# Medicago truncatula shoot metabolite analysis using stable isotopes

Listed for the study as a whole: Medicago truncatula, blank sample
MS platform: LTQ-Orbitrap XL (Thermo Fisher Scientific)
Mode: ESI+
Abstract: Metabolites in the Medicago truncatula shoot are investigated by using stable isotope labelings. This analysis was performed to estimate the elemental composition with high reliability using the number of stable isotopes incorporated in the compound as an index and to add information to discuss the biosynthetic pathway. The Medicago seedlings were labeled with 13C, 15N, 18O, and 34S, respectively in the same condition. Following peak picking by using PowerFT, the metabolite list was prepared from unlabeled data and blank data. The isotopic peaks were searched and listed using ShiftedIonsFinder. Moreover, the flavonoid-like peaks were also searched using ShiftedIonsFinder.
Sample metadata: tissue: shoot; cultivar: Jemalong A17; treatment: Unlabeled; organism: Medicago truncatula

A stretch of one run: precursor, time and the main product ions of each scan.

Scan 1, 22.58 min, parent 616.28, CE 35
259.20 8
273.04 7
277.11 5
291.06 6
295.07 21
302.88 6
309.05 19
320.85 57
338.90 100
417.02 4
434.79 10
452.97 17
470.16 7
470.80 47

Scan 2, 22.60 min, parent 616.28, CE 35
259.02 15
260.03 7
273.08 10
274.03 4
276.93 6
277.95 5
290.92 7
292.02 5
294.98 25
295.99 12
302.86 8
304.02 8
308.98 16
309.87 12
320.86 65
321.89 57
338.91 100
340.05 79
418.00 10
434.69 6
435.69 9
441.29 5
452.93 12
454.02 21
455.37 7
470.70 31
471.77 57
531.05 4
571.08 5
572.34 5
573.34 6
581.46 6
585.32 4
599.28 25
609.61 5

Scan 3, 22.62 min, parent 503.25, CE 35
191.16 32
209.10 100
323.17 8
340.98 9
370.40 16
371.08 80
485.02 8

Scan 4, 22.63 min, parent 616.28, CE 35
243.25 4
259.04 11
272.91 7
277.01 7
290.94 7
295.14 24
302.90 7
308.97 19
320.30 16
321.06 57
338.30 14
338.91 100
417.10 4
435.07 7
452.95 18
470.09 7
470.81 45
580.59 5

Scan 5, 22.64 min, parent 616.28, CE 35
240.92 5
258.87 14
259.83 9
273.03 9
277.92 6
291.21 6
294.95 20
296.06 17
303.04 6
303.89 5
308.89 20
310.11 17
320.86 62
321.97 45
337.12 5
338.29 17
339.02 100
340.07 68
435.79 9
453.02 7
454.05 15
455.39 17
470.93 37
471.92 40
485.21 5
496.05 6
527.25 7
554.03 7
557.29 7
570.87 6
572.02 40
573.31 13
580.86 6
581.55 10
585.12 7
599.13 47

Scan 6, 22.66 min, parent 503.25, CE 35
191.22 32
209.01 97
323.08 9
341.00 9
352.94 4
370.90 100
485.09 5

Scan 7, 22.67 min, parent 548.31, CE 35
209.15 8
370.92 14
502.93 100

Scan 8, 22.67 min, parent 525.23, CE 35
275.19 23
317.32 7
333.25 57
335.14 79
393.33 100

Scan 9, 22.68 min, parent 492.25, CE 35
171.29 9
173.26 13
191.19 29
209.22 53
227.20 20
347.25 9
348.29 8
353.26 7
390.21 4
411.00 4
421.24 13
429.26 62
430.33 100
431.35 7
432.25 8
438.43 4
439.19 36
455.81 5
457.12 74
460.21 6
473.35 6
474.34 40
475.17 16

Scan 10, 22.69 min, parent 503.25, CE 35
191.19 31
209.06 100
323.21 8
341.07 8
352.99 5
370.84 100
485.05 7

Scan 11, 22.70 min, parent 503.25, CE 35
191.19 28
192.24 23
208.95 100
210.07 45
288.82 7
312.22 6
322.99 17
324.25 32
340.93 11
342.28 11
350.73 7
352.92 7
353.71 16
357.41 12
370.98 71
372.07 70
409.33 8
414.18 7
418.26 7
422.47 10
427.52 7
432.05 7
437.64 6
441.27 12
458.39 9
459.32 38
460.50 22
471.68 13
472.29 44
473.47 8
475.99 7
485.57 57
486.38 51
487.01 11
487.68 9
495.45 7

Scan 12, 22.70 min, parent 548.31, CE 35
209.09 9
370.88 16
502.40 12
503.09 100

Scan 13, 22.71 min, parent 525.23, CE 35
275.15 19
333.20 54
335.12 73
393.28 100
394.37 7
507.33 5

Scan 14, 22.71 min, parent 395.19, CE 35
129.03 9
147.01 18
230.98 15
248.99 17
341.09 4
359.08 10
376.24 11
377.02 100

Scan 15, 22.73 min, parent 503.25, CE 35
191.09 34
209.04 100
323.24 8
340.98 10
352.92 5
370.88 96
484.90 7

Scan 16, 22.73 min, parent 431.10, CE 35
255.23 100

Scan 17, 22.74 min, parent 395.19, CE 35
129.07 5
147.01 10
231.04 12
249.06 16
359.12 8
377.00 100

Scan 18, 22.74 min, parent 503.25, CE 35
174.14 5
175.24 5
191.12 28
192.07 33
209.21 81
210.16 91
297.37 6
311.37 7
312.30 7
323.61 15
324.32 16
339.37 5
341.48 10
342.28 7
348.24 5
358.41 6
360.08 10
370.89 36
371.90 100
389.21 6
397.75 5
415.84 6
441.28 18
442.37 8
451.16 7
454.26 9
459.30 14
460.09 17
472.31 45
478.74 7
485.59 37
486.28 56
487.21 11
487.88 7
489.34 10
495.19 10

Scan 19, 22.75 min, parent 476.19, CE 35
314.21 100
458.03 6

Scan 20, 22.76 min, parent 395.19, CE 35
127.01 4
129.14 6
147.00 13
231.12 20
248.99 25
333.15 4
341.11 7
359.02 13
376.41 14
377.02 100

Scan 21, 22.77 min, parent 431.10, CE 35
255.15 100

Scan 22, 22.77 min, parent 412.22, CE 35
350.56 4
367.22 89
376.39 5
377.16 13
380.25 5
394.50 62
395.21 100

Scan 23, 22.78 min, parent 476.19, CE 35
314.19 100

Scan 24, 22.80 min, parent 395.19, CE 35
129.09 5
146.96 9
231.09 26
249.06 25
333.23 5
341.08 9
359.13 15
376.44 25
377.04 100

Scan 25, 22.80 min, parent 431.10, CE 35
255.17 100

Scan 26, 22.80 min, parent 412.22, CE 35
248.96 10
367.09 36
377.10 12
393.48 5
394.53 33
395.16 100

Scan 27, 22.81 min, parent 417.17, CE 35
227.14 5
331.28 7
373.29 100

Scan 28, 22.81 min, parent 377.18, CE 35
127.01 32
129.08 5
187.10 5
231.03 100
237.17 7
248.98 21
297.31 10
315.29 6
323.21 12
333.21 5
340.87 38
345.22 30
358.28 8
359.03 39

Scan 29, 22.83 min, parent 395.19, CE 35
129.15 4
147.05 7
231.01 22
249.03 22
333.22 5
340.93 9
359.19 13
376.39 16
377.02 100

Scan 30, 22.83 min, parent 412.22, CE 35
231.15 4
248.99 14
367.16 18
377.22 7
393.54 4
394.92 100

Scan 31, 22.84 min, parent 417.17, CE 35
227.19 5
331.31 7
373.32 100

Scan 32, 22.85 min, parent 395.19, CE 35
147.04 7
185.33 4
205.08 4
229.22 10
231.01 5
248.96 9
250.07 6
255.61 5
308.24 7
310.21 6
313.21 7
315.19 5
332.15 10
333.22 6
334.38 7
335.30 7
336.60 5
341.37 10
342.37 12
351.10 67
352.14 89
353.26 9
355.28 5
360.17 8
360.85 6
363.07 7
364.55 5
366.24 5
369.19 5
369.83 6
373.62 5
377.18 52
378.11 100
379.17 5
381.28 7
386.52 18

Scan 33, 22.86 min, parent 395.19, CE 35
129.18 4
146.99 6
230.99 21
249.17 17
333.21 4
341.14 8
351.14 8
359.16 13
376.38 16
377.01 100

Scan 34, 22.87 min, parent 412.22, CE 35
231.10 12
248.92 60
326.23 5
366.22 5
367.06 28
376.95 7
394.32 13
394.99 100

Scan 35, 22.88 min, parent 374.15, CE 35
127.13 35
171.14 7
189.09 6
195.01 10
199.12 13
217.09 21
230.53 6
231.14 19
234.97 13
248.10 7
249.08 20
266.08 9
303.06 14
320.32 8
320.99 56
338.43 22
339.03 100

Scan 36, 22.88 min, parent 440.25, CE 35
147.10 4
231.13 21
249.04 19
341.06 10
359.05 13
376.42 12
377.02 90
394.93 100
396.13 5

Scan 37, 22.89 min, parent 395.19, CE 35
127.04 5
129.11 5
146.95 8
231.03 26
249.02 26
333.15 5
341.00 11
351.21 18
358.95 15
376.44 23
377.07 100

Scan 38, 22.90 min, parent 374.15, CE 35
127.12 30
171.13 6
189.08 5
195.05 8
199.23 8
217.00 20
230.91 20
234.86 8
248.10 7
248.99 18
266.09 8
303.13 13
320.32 9
321.01 44
338.90 100

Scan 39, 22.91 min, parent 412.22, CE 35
127.12 4
145.07 8
231.04 22
249.01 100
326.20 10
366.87 43
368.11 6
377.06 7
394.42 20
395.05 77

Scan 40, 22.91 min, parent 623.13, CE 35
271.15 100
447.19 21
